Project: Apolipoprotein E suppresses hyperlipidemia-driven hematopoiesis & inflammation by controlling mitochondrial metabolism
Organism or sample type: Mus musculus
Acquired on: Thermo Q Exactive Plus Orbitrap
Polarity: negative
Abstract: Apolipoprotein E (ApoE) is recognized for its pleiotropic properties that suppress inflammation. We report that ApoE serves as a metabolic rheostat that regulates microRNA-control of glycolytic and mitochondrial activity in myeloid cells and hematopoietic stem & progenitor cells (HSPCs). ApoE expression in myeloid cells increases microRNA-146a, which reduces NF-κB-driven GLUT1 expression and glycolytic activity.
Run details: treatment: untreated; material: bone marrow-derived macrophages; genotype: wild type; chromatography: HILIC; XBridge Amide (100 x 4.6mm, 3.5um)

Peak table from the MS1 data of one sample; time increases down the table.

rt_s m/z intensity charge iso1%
136 319.0084 1.4e5 - -
136 243.0462 1.2e5 - -
136 327.0679 9.8e4 - -
136 156.9847 7.7e4 - -
136 267.0792 7.0e4 - -
136 313.0520 4.4e4 - -
138 215.0151 8.4e5 1 5
138 190.9707 3.0e5 - -
138 192.9676 2.4e5 - -
138 354.9852 6.0e4 - -
138 194.9646 5.5e4 - -
138 321.0056 5.3e4 - -
138 219.0877 4.2e4 - -
140 73.0297 4.5e5 1 4
140 181.0542 5.5e4 - -
145 201.0259 5.0e5 - -
145 154.0373 1.4e5 - -
145 271.0413 1.2e5 - -
145 273.0569 9.3e4 - -
145 203.0234 7.3e4 - -
145 314.9805 5.8e4 - -
145 119.1704 5.5e4 - -
145 273.0383 4.7e4 - -
145 237.9528 4.7e4 - -
145 157.1959 4.2e4 - -
147 217.0034 1.1e6 1 6
147 173.0045 9.5e5 1 3
147 210.9319 6.5e5 - -
147 250.9819 4.3e5 - -
147 125.9003 9.8e4 - -
147 277.0964 8.2e4 - -
147 156.9847 7.7e4 - -
147 141.0115 7.5e4 - -
147 259.0412 6.5e4 - -
147 287.9118 5.5e4 - -
147 154.9956 4.9e4 - -
147 342.0788 4.5e4 - -
147 364.8901 4.2e4 - -
148 88.0408 1.1e6 - -
148 236.9531 3.0e5 - -
148 119.0310 9.4e4 - -
148 300.0680 7.1e4 - -
150 130.9575 6.2e5 - -
150 232.9251 1.8e5 - -
150 278.0008 5.1e4 - -
152 277.0329 5.0e4 - -
152 60.0199 5.0e4 - -
152 212.9286 4.9e4 - -
152 174.0041 4.7e4 - -
154 209.9343 1.6e5 - -
154 252.9789 1.6e5 - -
154 328.9596 5.7e4 - -
154 143.0355 4.8e4 - -
154 310.9025 4.6e4 - -
155 119.0316 7.6e4 - -
157 130.9575 6.4e5 - -
157 186.0775 6.0e4 - -
157 124.9995 4.8e4 - -
161 288.9092 1.5e5 - -
161 525.9416 1.4e5 - -
161 448.9345 8.8e4 - -
161 211.9315 5.9e4 - -
161 598.9257 5.6e4 - -
161 575.9257 5.4e4 - -
161 96.9697 4.5e4 - -
162 286.9123 3.4e5 - -
162 398.9377 2.9e5 - -
162 489.2781 2.1e5 1 31
162 272.8835 9.5e4 - -
162 348.9407 9.4e4 - -
162 359.9967 6.6e4 - -
162 268.9016 6.4e4 - -
164 298.9435 4.8e5 - -
164 507.0535 1.7e5 1 20
164 156.9858 5.3e4 - -
164 712.9529 4.6e4 - -
166 612.9577 2.7e5 1 17
166 284.1144 2.3e5 - -
166 141.0117 6.5e4 - -
166 248.9466 6.0e4 - -
166 284.0528 5.5e4 - -
168 114.9342 1.6e5 - -
168 244.9085 1.2e5 - -
168 154.9962 4.7e4 - -
169 512.9607 1.1e6 1 11
169 368.9776 1.1e6 1 5
169 465.3055 4.8e5 1 31
169 239.0669 2.2e5 - -
169 637.3101 2.1e5 1 38
169 349.2427 1.8e5 - -
169 468.9711 1.7e5 - -
169 91.0218 1.7e5 - -
169 246.9055 1.5e5 - -
169 327.1412 1.3e5 - -
169 462.9641 1.2e5 - -
169 317.1403 9.7e4 - -
169 105.9605 8.6e4 - -
169 164.8399 8.4e4 - -
169 285.1170 8.2e4 - -
169 312.1103 7.0e4 - -
